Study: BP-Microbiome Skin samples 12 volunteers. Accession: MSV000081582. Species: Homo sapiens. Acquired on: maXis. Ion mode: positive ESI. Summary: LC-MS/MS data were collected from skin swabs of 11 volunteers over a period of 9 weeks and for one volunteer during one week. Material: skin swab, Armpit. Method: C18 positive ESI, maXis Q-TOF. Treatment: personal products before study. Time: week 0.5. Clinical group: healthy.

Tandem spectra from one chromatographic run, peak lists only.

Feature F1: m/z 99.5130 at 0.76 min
```
98.007	41
97.032	23
97.011	49
96.013	31
94.009	15
90.006	46
88.022	30
88.004	28
87.005	100
80.994	24
77.997	22
```

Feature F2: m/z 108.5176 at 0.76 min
```
105.015	9
99.982	6
99.014	34
98.963	9
98.012	9
97.013	9
96.011	77
95.946	6
95.024	12
95.010	10
91.946	13
90.948	100
89.965	9
87.004	100
86.006	59
82.997	11
78.000	16
```

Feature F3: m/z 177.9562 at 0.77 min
```
162.007	9
161.969	10
160.971	13
159.970	100
159.941	12
151.923	11
150.991	12
150.961	14
143.963	24
143.847	10
141.957	28
135.949	12
135.926	10
129.956	14
128.953	9
124.960	11
113.962	11
97.973	24
```

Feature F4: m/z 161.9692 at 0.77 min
```
143.998	34
143.966	43
142.966	36
135.966	49
132.962	41
125.990	44
114.957	25
113.966	36
102.972	41
97.971	43
84.959	100
```

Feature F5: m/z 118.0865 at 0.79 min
```
118.146	5
118.131	18
118.087	100
116.980	15
```

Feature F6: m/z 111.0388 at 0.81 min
```
111.039	28
99.012	31
97.026	89
96.007	32
88.024	100
87.016	8
87.001	28
```

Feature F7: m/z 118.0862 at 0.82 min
```
118.087	100
98.957	22
```

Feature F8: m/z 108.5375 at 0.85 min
```
102.184	11
99.141	24
98.765	21
98.514	100
97.513	12
96.009	43
89.504	29
```

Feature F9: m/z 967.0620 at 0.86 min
```
924.269	11
923.004	27
922.180	17
922.006	100
921.775	27
897.868	18
897.469	21
876.611	14
873.012	22
840.516	11
808.002	11
789.993	18
692.844	22
492.867	29
370.965	21
341.932	33
339.943	30
109.054	28
```

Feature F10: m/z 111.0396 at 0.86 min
```
105.015	54
100.032	72
96.010	100
74.973	52
```

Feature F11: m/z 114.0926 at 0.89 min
```
114.093	100
96.087	25
95.045	17
```

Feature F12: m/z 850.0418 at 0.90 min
```
850.046	38
847.966	26
808.000	100
695.017	22
675.970	26
640.881	22
568.970	24
561.983	28
548.669	24
543.965	41
528.564	29
523.953	31
481.948	22
475.094	30
451.950	22
359.963	23
265.939	25
227.929	31
```

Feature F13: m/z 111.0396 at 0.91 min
```
111.044	52
97.032	100
92.093	46
88.028	73
87.003	75
74.977	63
```

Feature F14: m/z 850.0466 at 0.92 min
```
850.042	46
847.949	33
809.002	36
808.006	100
693.974	28
675.973	25
667.097	46
655.986	34
563.974	32
520.995	29
505.016	28
350.982	33
342.896	26
339.942	48
306.811	29
299.931	30
288.917	33
248.916	47
```

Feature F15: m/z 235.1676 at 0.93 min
```
235.168	100
217.914	24
217.052	16
207.054	31
196.093	27
194.784	25
181.084	23
168.940	34
146.972	32
100.037	16
```

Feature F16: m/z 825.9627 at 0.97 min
```
825.961	100
822.555	20
822.012	21
790.976	16
714.113	15
693.930	17
666.706	15
581.931	15
527.975	20
483.879	20
469.918	19
377.908	17
334.889	17
315.899	21
263.901	17
247.891	20
229.913	20
173.074	19
```

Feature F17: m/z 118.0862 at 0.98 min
```
118.120	42
118.085	100
118.056	21
118.010	34
117.876	43
```

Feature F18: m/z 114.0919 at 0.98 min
```
114.094	100
114.036	22
113.024	21
```

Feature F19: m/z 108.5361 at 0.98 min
```
100.059	38
98.513	100
87.384	26
87.007	18
```

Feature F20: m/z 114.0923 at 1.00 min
```
114.092	100
114.068	20
```

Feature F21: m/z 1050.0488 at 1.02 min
```
1017.229	10
962.853	14
945.004	11
944.002	27
929.424	15
924.002	9
900.699	18
881.378	13
824.591	17
742.898	9
479.964	12
300.041	12
132.112	23
130.055	19
129.051	100
127.109	17
114.101	15
110.909	22
```

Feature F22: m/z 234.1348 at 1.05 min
```
234.134	86
217.102	80
214.984	100
197.102	68
179.107	75
173.074	34
```

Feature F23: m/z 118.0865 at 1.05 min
```
118.086	100
102.056	17
```

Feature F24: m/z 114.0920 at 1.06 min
```
114.092	100
97.027	33
```

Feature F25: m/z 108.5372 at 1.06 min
```
98.510	47
98.016	49
97.513	100
```

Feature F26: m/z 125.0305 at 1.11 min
```
125.029	32
107.072	100
106.994	50
```

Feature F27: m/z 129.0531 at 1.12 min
```
129.053	100
98.514	86
85.029	74
```

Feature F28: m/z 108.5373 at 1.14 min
```
99.531	89
98.510	100
97.518	100
90.954	80
87.005	81
```

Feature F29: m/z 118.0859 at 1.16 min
```
118.125	24
118.087	100
118.049	21
117.144	19
```

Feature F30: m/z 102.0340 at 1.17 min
```
97.026	100
88.021	30
```
